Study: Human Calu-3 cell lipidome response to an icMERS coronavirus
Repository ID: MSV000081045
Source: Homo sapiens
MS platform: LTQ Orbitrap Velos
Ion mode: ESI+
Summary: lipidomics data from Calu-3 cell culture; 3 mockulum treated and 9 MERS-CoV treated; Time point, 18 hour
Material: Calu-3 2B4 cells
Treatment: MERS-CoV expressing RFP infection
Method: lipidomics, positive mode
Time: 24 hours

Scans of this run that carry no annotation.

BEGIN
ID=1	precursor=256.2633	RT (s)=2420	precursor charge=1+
mass,I
88.1122,10
89.1018,3
100.1076,3
102.0680,7
116.0544,4
123.0615,5
130.0132,8
137.1220,5
140.0522,5
142.0994,7
161.1687,3
165.0653,3
169.1105,4
172.1782,7
181.1468,7
182.0450,5
183.1454,6
196.0972,22
197.1268,12
198.1448,14
200.1375,5
210.1857,11
214.1487,10
220.2047,9
221.2059,22
238.1547,88
239.1341,100
247.7593,5
END

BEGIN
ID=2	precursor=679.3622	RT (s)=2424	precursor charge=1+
mass,I
184.0369,22
233.2524,19
319.1072,9
373.4434,11
442.5125,9
502.0188,13
521.5577,9
545.9583,9
559.6115,13
561.3857,18
567.2177,12
569.4765,14
576.7464,9
580.9532,10
603.6682,15
612.2111,18
615.8734,14
619.4380,53
620.6063,19
621.6221,47
623.4630,18
633.6428,10
635.2347,11
643.4489,12
650.0686,10
660.9071,30
661.5925,100
662.5552,68
END

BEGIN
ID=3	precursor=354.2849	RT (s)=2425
mass,I
102.9893,100
163.0460,2
175.0729,47
182.1353,2
256.2965,3
267.3374,2
268.7789,4
270.1522,2
284.2879,9
294.3439,4
308.1973,4
309.1949,3
310.2255,3
318.3606,4
336.3021,37
337.3091,38
END

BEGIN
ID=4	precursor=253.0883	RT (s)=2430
mass,I
81.0708,2
111.1249,3
123.0581,5
124.1418,2
137.0698,3
138.1220,4
151.0710,5
165.0728,4
168.9598,8
175.1436,4
177.0670,2
178.1418,5
179.1645,6
189.2173,4
191.0256,4
192.9530,33
194.1896,6
194.9463,55
196.1375,13
197.0808,5
207.1721,6
209.2023,3
211.0681,47
217.1746,12
234.1763,3
235.1067,100
236.2208,11
245.2806,3
END

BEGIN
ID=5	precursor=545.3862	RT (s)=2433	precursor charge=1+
mass,I
184.8404,6
351.2687,6
406.4222,6
438.2999,8
446.3559,7
449.3543,12
458.2287,6
459.1148,6
460.2473,11
460.9517,17
469.2673,7
471.3443,6
483.5901,6
484.6997,15
485.3273,22
486.1132,9
487.2097,24
488.0887,15
489.3745,8
491.5795,6
498.4553,9
500.8836,8
503.5801,7
509.3559,14
515.4437,7
527.3548,100
528.4141,24
536.9982,7
END

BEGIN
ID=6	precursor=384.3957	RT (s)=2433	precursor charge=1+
mass,I
103.0751,71
109.1015,13
117.0163,11
128.9536,25
146.9197,8
222.9594,9
323.3308,100
384.4009,9
END

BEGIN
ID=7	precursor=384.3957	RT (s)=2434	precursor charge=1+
mass,I
100.1185,5
103.0255,30
156.1334,8
165.1741,6
175.1451,19
187.1537,5
197.1214,6
253.1124,6
267.0999,5
271.2704,16
273.1149,8
300.0153,6
309.2234,6
323.3065,71
324.2470,23
325.1991,17
327.1646,7
328.0990,5
329.2413,11
337.2737,22
343.3379,6
348.2331,15
349.3315,6
352.1898,7
354.4225,9
357.4212,7
366.3785,100
367.4044,52
END

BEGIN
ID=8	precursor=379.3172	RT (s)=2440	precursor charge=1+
mass,I
95.0852,4
123.0659,10
125.1068,3
136.9451,7
165.1206,4
169.1224,3
183.1570,5
197.1165,5
207.1642,3
211.2047,6
225.2189,4
235.1357,5
237.2557,3
245.1432,3
247.2167,4
249.2009,3
265.2101,4
281.1794,3
291.1909,3
295.1175,4
319.2918,12
321.2313,6
323.0782,4
333.3806,11
337.2889,4
361.3228,100
362.3002,13
370.9520,11
END

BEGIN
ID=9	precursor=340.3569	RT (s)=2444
mass,I
80.9850,5
95.0645,3
97.0322,13
109.1002,4
111.1051,4
125.0724,4
137.1206,5
138.1117,5
139.1095,4
154.0799,4
208.1712,4
248.2611,6
250.2360,5
266.3311,12
267.3297,21
268.2549,85
280.2835,14
282.2469,4
283.1791,5
285.3038,14
286.2708,100
287.1493,4
296.3062,6
298.2870,5
299.2613,5
305.3164,7
322.2914,30
323.3065,21
END

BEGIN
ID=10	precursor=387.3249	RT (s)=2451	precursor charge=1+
mass,I
173.0713,9
201.0987,100
202.1432,5
217.2224,4
219.1743,8
243.1839,5
369.4110,12
END

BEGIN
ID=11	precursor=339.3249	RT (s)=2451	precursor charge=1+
mass,I
95.0853,40
97.1011,28
103.0751,3
109.1011,32
111.1166,15
121.1018,4
123.1168,19
125.0961,2
125.1320,4
135.1170,6
137.1328,15
139.1116,3
149.1324,4
151.1478,6
153.1279,3
163.1485,4
165.1645,3
179.1801,2
201.1853,2
247.2418,3
249.2584,8
265.2518,3
267.2684,26
285.2791,73
303.3086,2
304.3077,3
322.3178,4
339.3238,100
END

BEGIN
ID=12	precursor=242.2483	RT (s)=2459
mass,I
81.0101,7
83.0314,12
100.1277,11
102.0441,4
114.0357,4
117.0334,5
120.9532,10
136.0994,3
139.0542,16
159.0302,3
160.0847,4
163.0307,4
165.1999,3
168.0724,8
178.1504,5
182.0582,31
183.1642,32
184.9735,6
196.1763,10
198.0112,12
200.2471,32
202.2080,4
206.1984,4
207.0917,8
208.1838,6
214.1695,7
215.2050,6
225.2045,100
END

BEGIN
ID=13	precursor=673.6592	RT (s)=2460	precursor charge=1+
mass,I
183.9991,4
259.2803,2
348.3357,100
387.4019,5
558.3542,2
588.0592,2
589.0534,5
599.6126,3
613.0614,3
613.8641,7
615.5614,14
617.5037,5
630.3770,2
655.5688,17
656.4178,6
662.6822,3
END

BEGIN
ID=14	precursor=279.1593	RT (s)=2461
mass,I
95.1136,2
121.1284,4
123.0012,2
134.9858,3
137.0543,3
139.0878,4
148.9230,30
165.1119,2
167.0591,13
177.1959,3
191.2174,3
200.8716,3
205.0116,100
206.9715,2
217.2504,2
219.1224,4
219.9683,2
221.1890,3
222.1010,3
223.1270,6
237.0874,9
243.1904,11
244.1899,2
261.1446,63
262.1202,9
END

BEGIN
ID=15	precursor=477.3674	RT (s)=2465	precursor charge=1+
mass,I
123.1170,53
128.9538,83
130.9339,38
154.9861,44
158.8270,44
194.0726,44
326.0256,42
442.6751,52
459.4298,100
END

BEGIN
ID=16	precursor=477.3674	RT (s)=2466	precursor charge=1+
mass,I
137.0586,3
211.1236,3
247.2251,3
286.2603,5
291.0906,6
335.3842,4
341.3090,4
378.9240,4
392.9647,6
394.7290,3
401.3651,6
403.3835,4
405.4745,14
414.9264,3
417.2973,21
418.0403,4
419.3446,13
420.3485,3
432.2981,8
433.5143,5
435.3522,6
436.1984,4
442.4659,4
443.3314,4
449.4783,7
459.3192,100
460.3228,51
469.8987,4
END

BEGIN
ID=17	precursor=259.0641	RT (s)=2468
mass,I
108.0885,2
114.1139,2
114.9136,4
156.9608,6
210.9484,2
217.0183,8
259.0654,100
END

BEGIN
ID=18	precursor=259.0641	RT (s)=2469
mass,I
123.0636,4
127.1139,6
147.1274,10
151.1955,3
157.0245,41
167.0428,5
169.0427,4
173.9870,8
175.0878,7
182.1329,14
185.0434,15
188.1791,15
193.1874,7
198.1623,4
199.1920,59
200.1194,8
203.2276,20
213.1231,24
215.1010,13
216.1853,5
217.0320,100
218.0695,5
223.2253,18
228.8866,12
240.2654,15
241.2057,64
242.1665,36
250.8640,17
END

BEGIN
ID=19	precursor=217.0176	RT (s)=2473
mass,I
107.0947,3
111.0318,3
115.1131,5
119.0279,3
132.9667,5
155.1255,38
157.0502,100
158.0488,12
161.1639,4
171.1713,3
173.0726,54
173.9838,5
175.2001,13
175.9839,16
181.2253,3
190.2430,2
199.0509,62
200.2189,4
END

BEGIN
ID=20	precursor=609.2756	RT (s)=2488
mass,I
355.0869,5
371.0434,100
549.3755,3
551.5350,8
590.8177,2
591.6149,6
592.4962,5
END

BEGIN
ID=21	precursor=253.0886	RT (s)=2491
mass,I
59.0851,34
83.0743,4
111.1189,5
120.8536,6
128.1421,3
128.9870,4
137.1294,8
138.0685,19
139.0425,4
141.0437,3
151.0457,4
153.0693,7
154.9363,4
168.9918,11
175.0041,5
177.1301,7
178.2137,7
183.1790,3
193.0018,58
194.9666,75
196.1364,35
207.1046,9
209.0727,7
211.0518,86
217.2084,13
218.2371,3
235.1667,100
236.1620,20
END

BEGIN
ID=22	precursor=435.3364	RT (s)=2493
mass,I
85.0296,33
86.1229,9
99.0517,11
127.0340,28
128.0479,22
141.0908,35
142.1684,24
143.1713,9
149.0826,9
150.0108,10
171.1598,22
276.2500,29
277.2112,24
290.1969,18
291.2285,22
294.2803,18
295.3443,15
308.2684,8
309.2404,17
323.0096,19
325.0074,13
375.3911,13
376.3089,8
377.2686,13
379.3401,9
399.3586,12
417.3203,100
418.3603,32
END

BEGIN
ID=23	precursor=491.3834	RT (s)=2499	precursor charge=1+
mass,I
177.0925,4
211.0929,5
237.0206,4
265.0634,7
319.1631,4
321.1400,4
331.1689,5
371.3227,5
397.3812,4
407.1006,8
409.1686,7
416.2638,4
417.3150,5
419.2905,6
427.4897,7
431.3716,33
433.3100,26
434.2851,4
445.4618,4
447.1765,6
449.4317,7
455.4491,21
463.4643,12
472.4014,6
473.5429,100
474.4451,32
475.5764,7
482.7324,7
END

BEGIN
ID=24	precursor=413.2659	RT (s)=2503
mass,I
123.0868,5
155.1806,6
171.0072,9
201.1878,7
219.1655,6
245.2832,9
261.2273,7
269.1994,16
273.1155,5
301.1907,93
302.1081,16
307.2118,7
325.2034,7
329.1601,9
338.9158,10
341.2439,6
343.3608,6
349.2701,9
352.9912,34
355.1146,10
367.3898,7
371.1978,17
382.4035,6
390.8751,7
394.6775,21
395.4473,100
396.4149,23
404.9547,7
END

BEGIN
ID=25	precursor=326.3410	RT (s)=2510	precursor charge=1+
mass,I
95.1291,7
99.0715,9
111.0125,4
133.0952,8
175.1859,6
183.2215,7
186.1830,5
193.1910,10
195.1904,4
196.0836,7
212.1714,5
245.0239,6
249.2542,5
251.0069,100
253.1944,11
265.2349,7
266.1102,28
267.1741,30
268.2129,7
269.1595,7
280.3000,14
284.7154,17
290.1558,7
291.3197,9
296.2597,6
298.3738,5
308.3651,93
309.2235,35
END

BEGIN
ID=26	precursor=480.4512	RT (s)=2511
mass,I
95.9263,2
114.0626,2
127.1699,3
128.9533,7
140.1435,100
141.1470,12
159.9095,3
164.9197,3
174.1488,9
204.9404,3
240.8394,3
267.9347,3
305.0955,3
351.7824,2
431.6801,3
432.4077,2
446.7570,3
END

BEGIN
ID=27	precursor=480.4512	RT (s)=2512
mass,I
140.1052,48
141.0989,22
309.1066,5
348.9901,6
350.8087,5
357.3086,5
380.6951,7
390.2763,6
394.3375,5
395.0910,10
396.0044,9
405.4460,5
420.2964,11
421.1417,14
422.4113,8
423.1553,14
434.3851,8
435.3945,16
436.2617,9
437.3127,5
438.3744,6
444.2563,6
445.3835,10
462.3230,100
463.3560,87
464.2991,8
471.9839,13
473.5278,5
END

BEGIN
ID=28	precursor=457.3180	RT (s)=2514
mass,I
171.0716,7
174.1464,32
182.9680,5
203.1535,31
229.1881,7
244.1953,8
267.2314,6
316.2523,17
317.2581,12
325.3819,51
330.3219,8
331.2583,12
335.3928,6
345.2320,7
351.2426,5
369.1449,13
371.8059,6
397.1955,12
398.0859,14
399.2805,18
401.2610,100
402.3024,18
414.2437,7
415.1743,6
421.2478,12
422.1022,5
439.3307,76
440.4303,37
END

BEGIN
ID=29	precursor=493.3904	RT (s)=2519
mass,I
138.0720,3
159.0057,3
164.8102,4
171.0920,3
205.0834,3
265.0855,4
295.1422,5
371.0167,4
376.9215,4
395.4282,4
405.4368,11
407.9754,7
409.1083,15
411.3991,9
419.3793,3
421.2416,5
431.5220,5
433.2589,34
434.2597,6
435.2893,15
437.2263,8
447.5334,7
449.2540,4
451.2834,5
457.5398,16
475.4104,100
476.4154,21
482.3429,6
END

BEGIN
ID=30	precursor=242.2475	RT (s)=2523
mass,I
80.8808,3
100.0398,4
110.9989,8
112.0570,8
136.0246,3
141.9771,4
154.1703,5
158.1481,4
167.9175,7
168.9891,5
173.1762,5
178.2025,4
181.1435,8
182.1155,24
183.0375,10
185.1018,7
186.1745,10
187.2254,4
188.1591,7
196.2218,9
199.1289,10
200.1170,11
201.1208,7
206.1551,7
213.0375,5
218.8727,3
224.2259,100
225.2231,70
END

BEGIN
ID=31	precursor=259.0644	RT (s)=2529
mass,I
135.1032,10
137.1232,11
143.0599,7
148.0448,14
149.0896,27
157.0902,17
160.0604,6
162.2101,9
163.0875,20
175.1874,27
176.1935,3
185.0300,29
187.2250,10
188.0030,7
196.0038,7
199.1559,43
201.2549,25
202.1948,6
203.1524,41
213.0775,21
215.0245,13
217.0852,100
217.9241,41
231.0186,34
232.0925,12
240.1175,15
241.1371,99
242.1362,85
END

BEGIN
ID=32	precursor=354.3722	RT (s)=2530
mass,I
102.9809,25
118.9968,1
175.0254,13
198.1919,1
204.0214,1
255.1938,1
266.1661,1
267.0252,1
269.0235,1
269.9799,1
278.2198,1
293.2809,1
294.1474,1
295.2867,1
296.0645,1
312.3747,1
318.2871,1
322.3358,2
336.2187,8
337.2917,9
354.3679,100
END

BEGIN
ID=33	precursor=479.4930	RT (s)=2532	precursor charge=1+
mass,I
140.0168,100
141.0669,11
363.2973,2
364.4012,2
391.1674,2
393.8819,3
394.9095,4
404.3115,3
405.3647,18
406.3895,3
418.7462,3
419.4517,4
420.3591,4
421.4159,5
423.3577,3
433.3271,9
434.3618,36
437.3281,3
443.3053,4
444.4817,3
447.3584,3
461.4170,49
462.4618,19
470.8908,3
END

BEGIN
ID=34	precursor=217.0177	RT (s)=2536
mass,I
84.9973,3
111.0632,5
114.0015,2
115.0118,7
129.0218,4
129.9795,3
138.0952,3
147.1945,3
154.0312,3
155.0811,63
157.0474,100
158.0302,20
171.1042,2
173.0295,62
175.0849,17
176.0395,34
189.1956,12
194.1039,3
198.1948,2
199.1555,41
END

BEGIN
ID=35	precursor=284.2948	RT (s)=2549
mass,I
68.9901,2
97.0714,3
123.8399,3
139.1139,3
155.1660,5
158.1994,3
165.0415,2
167.1188,3
171.1618,3
178.0988,3
179.0372,4
199.2118,3
203.0096,2
213.2039,2
214.1666,5
223.0685,3
224.1324,4
225.1412,6
227.2692,2
230.2577,3
242.0317,5
242.9454,3
247.2864,4
248.2466,5
249.2273,59
266.1345,29
267.2061,100
268.2009,4
END

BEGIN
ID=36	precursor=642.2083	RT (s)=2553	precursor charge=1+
mass,I
223.0774,11
225.1591,5
351.3301,5
355.0956,45
371.0327,65
428.8798,4
445.0730,29
501.9772,3
522.9121,4
524.0449,4
532.0205,5
540.8907,4
548.1642,3
557.1249,6
558.0382,5
576.9068,7
581.5610,4
582.5015,5
583.3777,4
584.2559,6
586.4456,4
592.9869,100
605.8911,4
607.2487,17
623.4567,8
624.6565,31
625.4937,16
633.2908,8
END

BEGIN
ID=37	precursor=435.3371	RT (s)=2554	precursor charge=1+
mass,I
84.9515,43
86.0283,29
99.0799,18
127.0091,53
128.0120,29
141.0214,61
142.0775,55
143.1584,11
148.9984,10
171.1517,14
274.9354,22
276.1065,49
277.1174,48
289.1090,32
290.0995,51
291.0819,61
294.0712,13
295.1234,21
308.2135,19
309.1539,21
321.0143,11
322.9303,22
349.7870,9
375.2613,16
377.2651,23
399.3810,16
417.3123,100
418.4490,29
END

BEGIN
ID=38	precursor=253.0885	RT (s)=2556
mass,I
109.0570,5
122.9888,5
125.0192,2
129.0016,4
137.0522,5
138.1252,5
139.0160,8
151.1068,6
156.1005,4
165.0841,7
169.0996,4
175.0195,8
177.0228,3
178.2245,4
179.1875,7
181.1288,4
192.9867,37
194.9755,58
196.1893,20
197.1594,4
199.1818,2
209.1375,4
210.8999,88
212.0063,3
217.2021,23
218.2734,4
235.1517,100
236.2159,24
END

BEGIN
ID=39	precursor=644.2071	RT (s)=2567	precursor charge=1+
mass,I
224.0731,14
224.9928,13
229.9975,15
299.2654,15
355.0850,19
356.2236,20
357.1248,36
371.1426,35
372.0372,24
373.1495,68
445.1780,19
446.4261,24
447.2152,19
459.3515,11
525.3940,15
550.4360,11
559.1520,29
567.5020,16
579.0971,17
584.3712,19
586.1869,20
593.8227,15
595.0823,100
608.8311,21
609.5037,32
625.6118,16
626.5743,79
627.5978,61
END

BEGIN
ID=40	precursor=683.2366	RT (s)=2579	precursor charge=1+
mass,I
283.2738,15
292.1016,13
319.1795,26
364.2328,52
365.3263,40
502.6544,15
549.4248,12
553.4847,17
558.5372,14
559.5404,15
563.7103,14
598.5348,11
623.2151,52
624.0611,12
625.2703,55
626.6957,29
628.9833,13
638.5494,15
639.5144,18
645.3477,13
647.3999,20
648.3247,14
653.3792,13
657.0305,12
662.0114,14
664.6641,81
665.5587,100
666.5801,67
END

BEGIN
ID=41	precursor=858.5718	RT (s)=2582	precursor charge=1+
mass,I
116.8423,5
149.8371,5
184.0733,100
190.0418,5
208.0000,11
284.2037,8
324.3847,5
359.9412,6
434.1420,6
438.7784,6
441.8374,7
685.0101,7
705.1016,6
769.1810,6
771.4831,11
806.4991,6
813.0358,6
END

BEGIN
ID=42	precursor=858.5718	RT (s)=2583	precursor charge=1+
mass,I
184.0888,16
478.4013,7
487.2997,10
503.3268,14
523.1691,8
534.5429,15
659.8174,23
673.0445,6
673.7745,81
730.1175,9
732.7040,10
755.9694,15
761.7963,8
770.8594,11
771.6556,100
772.8509,28
774.1223,7
795.7837,8
798.6390,12
799.6290,28
800.8029,13
802.4452,10
804.8742,7
814.5155,7
826.7094,7
827.6547,6
840.6432,66
841.8047,37
END

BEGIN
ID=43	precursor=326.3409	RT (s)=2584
mass,I
123.0593,6
127.0312,14
133.0122,7
153.1555,6
154.0502,6
164.9973,7
183.1786,8
194.1360,6
215.0955,6
227.0919,8
238.1617,8
239.0911,6
241.0065,6
244.9730,22
250.9019,100
266.0877,25
267.0860,29
268.9891,7
281.2802,7
282.1142,6
283.1945,11
284.2278,18
290.2587,6
291.1331,5
292.2867,9
298.3534,21
308.2679,61
309.2759,38
END

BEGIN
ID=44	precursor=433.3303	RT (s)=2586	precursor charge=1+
mass,I
85.0714,46
99.0444,19
127.0535,72
141.0624,80
148.9622,17
275.1123,100
287.3325,2
289.0948,98
293.1714,28
307.1803,30
320.9102,2
415.3956,5
END

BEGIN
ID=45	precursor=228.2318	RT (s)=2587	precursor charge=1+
mass,I
88.1136,4
96.0784,3
97.1028,7
102.0713,16
109.0099,13
111.0839,18
113.0982,3
114.1566,11
122.8819,4
128.0589,41
128.9887,4
149.0885,6
158.1114,6
159.0431,4
166.9874,4
168.1155,13
169.1404,18
170.2051,25
175.0913,11
181.1590,4
182.0723,3
186.0985,10
186.9847,19
187.9192,4
193.1972,27
201.8549,10
210.1175,100
211.1715,59
END

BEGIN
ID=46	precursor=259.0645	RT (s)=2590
mass,I
113.0226,4
114.8494,9
121.0115,11
156.9147,10
160.0089,13
165.1862,6
175.1297,7
182.0930,10
185.0315,18
187.1361,3
194.1330,3
198.1473,13
199.1274,62
200.1992,11
201.1962,10
213.1812,7
215.1909,5
217.2577,68
218.0031,6
229.0508,19
241.1760,100
242.2874,29
243.0538,4
250.2538,28
END

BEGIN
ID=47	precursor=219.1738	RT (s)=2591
mass,I
80.9909,21
83.1109,5
94.9614,6
98.9470,26
117.0116,10
123.1110,28
125.0119,18
131.0848,9
132.9824,9
135.1619,59
142.9320,19
145.0579,27
145.8872,15
147.0966,22
149.1191,52
159.0056,90
161.0370,25
163.1350,93
169.1146,7
173.1245,20
175.2136,48
177.0721,42
177.9169,9
191.2415,18
192.8554,14
201.1578,100
203.2555,26
END

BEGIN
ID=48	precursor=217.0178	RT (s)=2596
mass,I
83.0589,3
88.9805,3
111.0285,3
114.0771,7
129.0273,9
132.9896,8
135.1154,5
143.0373,4
155.0183,53
156.1793,3
157.0660,100
158.0003,9
159.0497,3
161.0949,3
173.1247,67
175.1052,13
176.0242,33
185.1092,3
189.1871,3
199.0666,59
END

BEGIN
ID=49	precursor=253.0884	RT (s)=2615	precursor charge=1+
mass,I
59.0619,31
95.1289,3
109.1380,2
111.0810,2
127.1234,2
169.0688,6
175.1071,5
177.0899,3
178.1023,9
189.1887,3
192.9778,43
195.0752,44
197.2307,9
207.2212,11
211.0351,71
217.2325,10
221.2484,3
235.2550,100
236.2230,16
END

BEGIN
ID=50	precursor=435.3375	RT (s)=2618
mass,I
85.0551,34
98.9630,9
127.0270,36
128.0374,23
129.0316,10
141.0575,36
142.1114,25
148.9494,11
150.0501,7
275.0872,18
276.1202,44
277.1095,24
289.0246,18
290.2396,31
291.1990,51
294.1587,10
295.2173,8
308.3006,12
321.0113,8
322.9716,15
347.3060,7
349.9213,7
369.3823,12
375.3864,11
377.3205,22
391.3522,7
417.4159,100
418.4221,12
END

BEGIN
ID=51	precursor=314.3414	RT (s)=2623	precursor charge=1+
mass,I
268.2818,3
296.2902,100
297.3541,18
END
